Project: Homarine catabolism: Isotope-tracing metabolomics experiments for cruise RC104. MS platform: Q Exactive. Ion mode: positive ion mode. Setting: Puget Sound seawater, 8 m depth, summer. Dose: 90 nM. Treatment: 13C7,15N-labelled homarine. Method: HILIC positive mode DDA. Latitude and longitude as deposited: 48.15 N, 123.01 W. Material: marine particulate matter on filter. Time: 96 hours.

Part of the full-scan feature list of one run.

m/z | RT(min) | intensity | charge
273.050 | 10.25 | 2.3e4 | -
248.124 | 10.25 | 1.7e4 | -
112.051 | 10.25 | 1.5e4 | -
874.571 | 10.28 | 3.6e4 | -
712.566 | 10.28 | 3.4e4 | -
366.548 | 10.28 | 3.2e4 | -
95.049 | 10.28 | 3.2e4 | -
394.048 | 10.28 | 2.8e4 | -
656.068 | 10.28 | 2.7e4 | -
135.193 | 10.28 | 2.2e4 | -
134.936 | 10.28 | 2.2e4 | -
164.136 | 10.28 | 2.2e4 | -
472.555 | 10.28 | 2.0e4 | -
84.058 | 10.30 | 6.5e4 | -
239.158 | 10.30 | 5.6e4 | -
877.068 | 10.30 | 5.3e4 | -
552.558 | 10.30 | 4.7e4 | -
819.071 | 10.30 | 4.2e4 | -
817.076 | 10.30 | 4.2e4 | -
313.545 | 10.30 | 3.7e4 | -
741.097 | 10.30 | 3.1e4 | -
86.080 | 10.30 | 2.0e4 | -
139.047 | 10.30 | 2.0e4 | -
501.053 | 10.32 | 6.5e4 | -
185.980 | 10.32 | 4.4e4 | -
713.565 | 10.32 | 4.3e4 | -
553.557 | 10.32 | 4.0e4 | -
289.041 | 10.32 | 3.6e4 | -
873.573 | 10.32 | 3.4e4 | -
128.687 | 10.32 | 3.1e4 | -
363.552 | 10.32 | 2.7e4 | -
135.070 | 10.32 | 2.4e4 | -
129.446 | 10.32 | 2.3e4 | -
228.232 | 10.32 | 1.6e4 | -
603.065 | 10.34 | 5.3e4 | -
71.038 | 10.34 | 4.5e4 | -
390.053 | 10.34 | 2.3e4 | -
123.654 | 10.34 | 1.4e4 | -
311.548 | 10.36 | 6.5e4 | -
237.090 | 10.36 | 6.1e4 | -
101.071 | 10.36 | 4.6e4 | -
714.563 | 10.36 | 4.2e4 | -
236.215 | 10.36 | 3.2e4 | -
148.097 | 10.36 | 3.1e4 | -
232.043 | 10.36 | 3.1e4 | -
153.984 | 10.36 | 2.7e4 | -
143.064 | 10.36 | 2.7e4 | -
222.133 | 10.36 | 2.6e4 | -
88.040 | 10.36 | 2.6e4 | -
714.027 | 10.36 | 2.5e4 | -
743.094 | 10.36 | 2.4e4 | -
555.554 | 10.36 | 2.2e4 | -
879.064 | 10.36 | 2.0e4 | -
185.987 | 10.36 | 1.8e4 | -
723.051 | 10.38 | 6.3e4 | -
132.076 | 10.38 | 4.3e4 | -
261.149 | 10.38 | 3.8e4 | -
869.079 | 10.38 | 3.5e4 | -
662.059 | 10.38 | 2.7e4 | -
739.099 | 10.38 | 2.4e4 | -
67.042 | 10.38 | 2.2e4 | -
126.037 | 10.38 | 2.0e4 | -
580.557 | 10.38 | 2.0e4 | -
609.056 | 10.40 | 4.3e4 | -
495.062 | 10.40 | 2.8e4 | -
129.143 | 10.40 | 2.6e4 | -
185.128 | 10.40 | 2.2e4 | -
421.548 | 10.40 | 2.1e4 | -
175.123 | 10.40 | 1.7e4 | -
147.091 | 10.40 | 1.7e4 | -
442.059 | 10.41 | 5.6e4 | -
144.102 | 10.41 | 4.9e4 | -
503.050 | 10.41 | 4.2e4 | -
310.549 | 10.41 | 3.5e4 | -
274.187 | 10.41 | 3.1e4 | -
339.126 | 10.41 | 3.0e4 | -
611.054 | 10.41 | 2.6e4 | -
722.051 | 10.41 | 2.1e4 | -
172.116 | 10.41 | 2.0e4 | -
825.062 | 10.41 | 1.6e4 | -
419.551 | 10.43 | 5.9e4 | -
204.123 | 10.43 | 5.3e4 | -
365.549 | 10.43 | 4.4e4 | -
93.045 | 10.43 | 2.6e4 | -
711.568 | 10.43 | 2.3e4 | -
246.181 | 10.43 | 2.0e4 | -
716.560 | 10.43 | 2.0e4 | -
397.044 | 10.43 | 1.6e4 | -
235.213 | 10.45 | 6.5e4 | -
608.058 | 10.45 | 5.7e4 | -
660.062 | 10.45 | 3.9e4 | -
341.045 | 10.45 | 3.7e4 | -
551.559 | 10.45 | 2.9e4 | -
722.015 | 10.45 | 2.7e4 | -
115.059 | 10.45 | 2.4e4 | -
234.133 | 10.45 | 2.2e4 | -
870.078 | 10.47 | 5.7e4 | -
557.052 | 10.47 | 4.8e4 | -
292.115 | 10.47 | 4.5e4 | -
392.051 | 10.47 | 3.8e4 | -
233.112 | 10.47 | 3.1e4 | -
876.568 | 10.47 | 2.6e4 | -
815.083 | 10.47 | 1.4e4 | -
145.097 | 10.47 | 1.3e4 | -
420.550 | 10.50 | 5.2e4 | -
240.156 | 10.50 | 4.8e4 | -
141.067 | 10.50 | 2.6e4 | -
73.035 | 10.50 | 1.8e4 | -
112.051 | 10.50 | 1.7e4 | -
248.124 | 10.50 | 1.3e4 | -
445.054 | 10.52 | 6.7e4 | -
549.064 | 10.52 | 5.8e4 | -
417.554 | 10.52 | 4.2e4 | -
344.041 | 10.52 | 4.0e4 | -
364.551 | 10.52 | 3.3e4 | -
610.055 | 10.52 | 2.2e4 | -
107.087 | 10.52 | 2.1e4 | -
222.115 | 10.52 | 2.0e4 | -
69.045 | 10.52 | 2.0e4 | -
223.954 | 10.52 | 1.9e4 | -
550.561 | 10.52 | 1.7e4 | -
449.048 | 10.52 | 1.6e4 | -
165.147 | 10.52 | 1.2e4 | -
73.532 | 10.54 | 4.7e4 | -
312.546 | 10.54 | 4.6e4 | -
337.051 | 10.54 | 4.2e4 | -
165.058 | 10.54 | 4.1e4 | -
60.058 | 10.54 | 4.0e4 | -
202.107 | 10.54 | 3.6e4 | -
554.555 | 10.54 | 3.0e4 | -
196.080 | 10.54 | 1.9e4 | -
135.084 | 10.54 | 1.7e4 | -
204.086 | 10.56 | 4.8e4 | -
151.042 | 10.56 | 3.3e4 | -
823.066 | 10.56 | 3.3e4 | -
90.061 | 10.56 | 3.2e4 | -
98.032 | 10.56 | 3.0e4 | -
237.096 | 10.56 | 2.6e4 | -
367.547 | 10.56 | 2.2e4 | -
214.064 | 10.56 | 2.0e4 | -
187.144 | 10.56 | 1.6e4 | -
238.983 | 10.56 | 1.3e4 | -
99.044 | 10.58 | 3.7e4 | -
241.154 | 10.58 | 3.4e4 | -
197.010 | 10.58 | 1.8e4 | -
318.103 | 10.58 | 1.6e4 | -
109.029 | 10.60 | 3.9e4 | -
202.100 | 10.60 | 3.0e4 | -
273.130 | 10.60 | 2.9e4 | -
339.344 | 10.60 | 1.2e4 | -
871.575 | 10.60 | 1.2e4 | -
125.044 | 10.60 | 1.2e4 | -
158.028 | 10.62 | 3.8e4 | -
178.122 | 10.62 | 3.7e4 | -
298.130 | 10.62 | 1.6e4 | -
168.090 | 10.62 | 1.3e4 | -
275.141 | 10.62 | 1.2e4 | -
202.093 | 10.64 | 3.5e4 | -
190.143 | 10.64 | 2.7e4 | -
115.039 | 10.64 | 2.4e4 | -
174.988 | 10.64 | 1.7e4 | -
147.076 | 10.64 | 1.6e4 | -
201.011 | 10.64 | 1.4e4 | -
69.034 | 10.64 | 1.2e4 | -
266.159 | 10.66 | 2.6e4 | -
146.053 | 10.66 | 1.8e4 | -
181.999 | 10.66 | 1.5e4 | -
158.037 | 10.66 | 1.2e4 | -
182.987 | 10.66 | 1.1e4 | -
306.048 | 10.68 | 2.2e4 | -
186.971 | 10.68 | 1.5e4 | -
247.129 | 10.71 | 1.7e4 | -
725.048 | 10.71 | 1.1e4 | -
206.987 | 10.71 | 8.9e3 | -
172.991 | 10.73 | 5.2e4 | -
182.970 | 10.73 | 1.6e4 | -
409.014 | 10.73 | 1.3e4 | -
220.961 | 10.73 | 1.2e4 | -
198.127 | 10.73 | 1.1e4 | -
141.000 | 10.75 | 5.2e4 | -
186.054 | 10.75 | 4.3e4 | -
329.134 | 10.75 | 4.2e4 | -
274.274 | 10.75 | 1.3e4 | -
872.573 | 10.75 | 1.1e4 | -
223.096 | 10.75 | 1.0e4 | -
89.071 | 10.75 | 1.0e4 | -
162.127 | 10.77 | 1.4e4 | -
157.032 | 10.77 | 1.2e4 | -
158.117 | 10.77 | 9.7e3 | -
173.059 | 10.79 | 6.6e4 | -
289.139 | 10.79 | 6.1e4 | -
175.123 | 10.79 | 1.4e4 | -
125.107 | 10.79 | 1.3e4 | -
276.138 | 10.79 | 1.2e4 | -
199.005 | 10.79 | 1.1e4 | -
135.084 | 10.79 | 1.0e4 | -
188.968 | 10.79 | 1.0e4 | -
86.084 | 10.81 | 4.8e4 | -
164.092 | 10.81 | 4.2e4 | -
171.994 | 10.81 | 1.2e4 | -
91.055 | 10.81 | 8.3e3 | -
260.055 | 10.83 | 3.0e4 | -
182.048 | 10.83 | 2.8e4 | -
813.090 | 10.83 | 1.0e4 | -
134.096 | 10.83 | 8.7e3 | -
230.047 | 10.86 | 1.5e4 | -
250.067 | 10.86 | 1.3e4 | -
346.054 | 10.88 | 3.9e4 | -
307.000 | 10.88 | 1.8e4 | -
219.028 | 10.88 | 1.6e4 | -
234.989 | 10.88 | 1.5e4 | -
269.027 | 10.90 | 5.6e4 | -
112.095 | 10.90 | 5.0e4 | -
264.084 | 10.90 | 4.6e4 | -
236.986 | 10.90 | 1.8e4 | -
130.050 | 10.90 | 1.6e4 | -
242.044 | 10.90 | 1.0e4 | -
421.548 | 10.90 | 1.0e4 | -
305.003 | 10.93 | 4.3e4 | -
189.123 | 10.93 | 3.6e4 | -
83.056 | 10.93 | 1.9e4 | -
242.222 | 10.93 | 1.7e4 | -
343.005 | 10.93 | 1.4e4 | -
157.170 | 10.95 | 1.6e4 | -
209.980 | 10.96 | 3.9e4 | -
84.058 | 10.96 | 3.2e4 | -
326.031 | 10.96 | 2.9e4 | -
242.051 | 10.96 | 1.9e4 | -
201.123 | 10.96 | 1.7e4 | -
168.090 | 10.96 | 1.3e4 | -
290.930 | 10.96 | 1.2e4 | -
288.940 | 10.96 | 1.2e4 | -
312.051 | 10.96 | 9.6e3 | -
275.134 | 10.98 | 4.9e4 | -
246.170 | 10.98 | 2.2e4 | -
160.073 | 10.98 | 1.5e4 | -
106.042 | 10.98 | 1.4e4 | -
785.076 | 10.98 | 1.4e4 | -
198.128 | 10.98 | 1.2e4 | -
152.056 | 10.98 | 1.2e4 | -
165.960 | 10.98 | 9.4e3 | -
251.111 | 11.00 | 4.0e4 | -
253.182 | 11.00 | 3.9e4 | -
170.009 | 11.00 | 3.9e4 | -
107.070 | 11.00 | 1.7e4 | -
126.077 | 11.00 | 1.2e4 | -
216.095 | 11.00 | 1.1e4 | -
339.264 | 11.00 | 1.0e4 | -
146.092 | 11.00 | 9.9e3 | -
169.093 | 11.02 | 5.1e4 | -
252.355 | 11.02 | 1.7e4 | -
97.040 | 11.02 | 1.7e4 | -
252.069 | 11.02 | 1.6e4 | -
294.154 | 11.02 | 1.4e4 | -
135.101 | 11.02 | 1.4e4 | -
144.004 | 11.02 | 1.3e4 | -
817.075 | 11.02 | 1.3e4 | -
193.126 | 11.02 | 1.3e4 | -
216.095 | 11.02 | 1.2e4 | -
168.096 | 11.02 | 9.3e3 | -
128.983 | 11.02 | 9.3e3 | -
164.960 | 11.04 | 6.6e4 | -
148.112 | 11.04 | 3.1e4 | -
177.095 | 11.04 | 2.0e4 | -
215.089 | 11.04 | 1.7e4 | -
91.042 | 11.04 | 1.6e4 | -
260.986 | 11.04 | 1.3e4 | -
236.017 | 11.04 | 1.0e4 | -
234.133 | 11.04 | 9.8e3 | -
141.138 | 11.04 | 9.6e3 | -
175.108 | 11.07 | 4.9e4 | -
200.043 | 11.07 | 3.2e4 | -
95.049 | 11.07 | 2.4e4 | -
599.255 | 11.07 | 2.1e4 | -
112.076 | 11.07 | 2.0e4 | -
228.232 | 11.07 | 1.4e4 | -
128.082 | 11.07 | 1.2e4 | -
220.961 | 11.07 | 1.2e4 | -
200.001 | 11.07 | 1.2e4 | -
275.955 | 11.07 | 1.1e4 | -
250.128 | 11.09 | 6.6e4 | -
221.957 | 11.09 | 4.3e4 | -
83.066 | 11.09 | 2.2e4 | -
115.060 | 11.09 | 2.0e4 | -
355.121 | 11.09 | 1.2e4 | -
258.989 | 11.09 | 1.2e4 | -
208.984 | 11.09 | 1.2e4 | -
136.021 | 11.09 | 9.0e3 | -
170.957 | 11.11 | 4.5e4 | -
332.075 | 11.11 | 4.1e4 | -
291.926 | 11.11 | 3.1e4 | -
277.144 | 11.11 | 2.3e4 | -
176.991 | 11.11 | 1.6e4 | -
293.923 | 11.11 | 1.4e4 | -
187.984 | 11.11 | 1.4e4 | -
193.133 | 11.11 | 1.3e4 | -
173.092 | 11.11 | 1.2e4 | -
356.117 | 11.14 | 4.8e4 | -
128.018 | 11.14 | 4.3e4 | -
191.102 | 11.14 | 2.9e4 | -
115.557 | 11.14 | 2.7e4 | -
195.048 | 11.14 | 2.4e4 | -
185.987 | 11.14 | 2.2e4 | -
215.088 | 11.14 | 1.7e4 | -
160.097 | 11.14 | 1.7e4 | -
199.180 | 11.14 | 1.5e4 | -
162.128 | 11.14 | 1.5e4 | -
142.010 | 11.14 | 1.3e4 | -
174.994 | 11.16 | 4.8e4 | -
84.058 | 11.16 | 3.4e4 | -
143.154 | 11.16 | 2.1e4 | -
224.994 | 11.16 | 1.6e4 | -
174.010 | 11.16 | 1.5e4 | -
265.929 | 11.16 | 1.4e4 | -
184.984 | 11.16 | 1.0e4 | -
134.096 | 11.16 | 9.8e3 | -
193.082 | 11.16 | 9.8e3 | -
238.128 | 11.16 | 8.2e3 | -
217.118 | 11.18 | 5.9e4 | -
115.958 | 11.18 | 4.7e4 | -
161.063 | 11.18 | 4.4e4 | -
181.030 | 11.18 | 2.6e4 | -
129.102 | 11.18 | 2.1e4 | -
251.132 | 11.18 | 1.3e4 | -
89.071 | 11.18 | 1.2e4 | -
212.020 | 11.18 | 1.2e4 | -
101.035 | 11.18 | 8.8e3 | -
343.005 | 11.18 | 8.8e3 | -
217.963 | 11.20 | 5.4e4 | -
252.118 | 11.20 | 5.2e4 | -
289.929 | 11.20 | 5.2e4 | -
200.962 | 11.20 | 2.7e4 | -
83.056 | 11.20 | 2.1e4 | -
184.967 | 11.20 | 1.9e4 | -
133.063 | 11.20 | 1.1e4 | -
104.037 | 11.20 | 9.3e3 | -
220.118 | 11.22 | 4.9e4 | -
172.007 | 11.22 | 3.0e4 | -
219.079 | 11.22 | 2.4e4 | -
295.927 | 11.22 | 1.3e4 | -
287.932 | 11.24 | 3.4e4 | -
142.007 | 11.24 | 3.3e4 | -
99.044 | 11.24 | 3.2e4 | -
291.933 | 11.24 | 2.5e4 | -
202.003 | 11.24 | 1.4e4 | -
294.884 | 11.24 | 1.3e4 | -
178.455 | 11.24 | 1.2e4 | -
179.695 | 11.24 | 1.1e4 | -
783.080 | 11.24 | 9.5e3 | -
101.108 | 11.26 | 6.4e4 | -
414.172 | 11.26 | 3.8e4 | -
185.031 | 11.26 | 3.7e4 | -
74.061 | 11.26 | 3.5e4 | -
185.033 | 11.26 | 2.7e4 | -
203.139 | 11.26 | 2.5e4 | -
158.081 | 11.26 | 2.1e4 | -
215.088 | 11.26 | 1.6e4 | -
303.903 | 11.26 | 1.4e4 | -
250.906 | 11.26 | 1.3e4 | -
290.930 | 11.26 | 1.2e4 | -
277.952 | 11.26 | 1.0e4 | -
219.038 | 11.26 | 8.7e3 | -
216.939 | 11.26 | 8.6e3 | -
198.097 | 11.28 | 5.7e4 | -
293.930 | 11.28 | 3.0e4 | -
157.987 | 11.28 | 2.0e4 | -
214.942 | 11.28 | 1.4e4 | -
192.086 | 11.28 | 1.3e4 | -
261.118 | 11.28 | 1.2e4 | -
305.906 | 11.28 | 1.2e4 | -
274.274 | 11.28 | 9.2e3 | -
180.073 | 11.31 | 6.4e4 | -
152.037 | 11.31 | 4.4e4 | -
189.027 | 11.31 | 4.3e4 | -
198.965 | 11.31 | 3.3e4 | -
242.020 | 11.31 | 1.6e4 | -
266.021 | 11.31 | 1.6e4 | -
301.906 | 11.31 | 1.4e4 | -
80.948 | 11.31 | 1.4e4 | -
289.997 | 11.31 | 1.2e4 | -
88.113 | 11.31 | 1.1e4 | -
172.152 | 11.31 | 1.0e4 | -
292.019 | 11.33 | 3.9e4 | -
175.071 | 11.33 | 3.9e4 | -
226.128 | 11.33 | 3.2e4 | -
294.016 | 11.33 | 2.7e4 | -
179.089 | 11.33 | 2.6e4 | -
191.024 | 11.33 | 2.4e4 | -
257.989 | 11.33 | 1.9e4 | -
195.078 | 11.33 | 1.6e4 | -
202.040 | 11.33 | 1.5e4 | -
125.107 | 11.33 | 1.2e4 | -
230.089 | 11.33 | 1.1e4 | -
212.074 | 11.33 | 1.0e4 | -
128.118 | 11.33 | 9.2e3 | -
230.078 | 11.35 | 4.6e4 | -
186.027 | 11.35 | 4.3e4 | -
198.997 | 11.35 | 4.1e4 | -
483.060 | 11.35 | 4.1e4 | -
194.056 | 11.35 | 3.6e4 | -
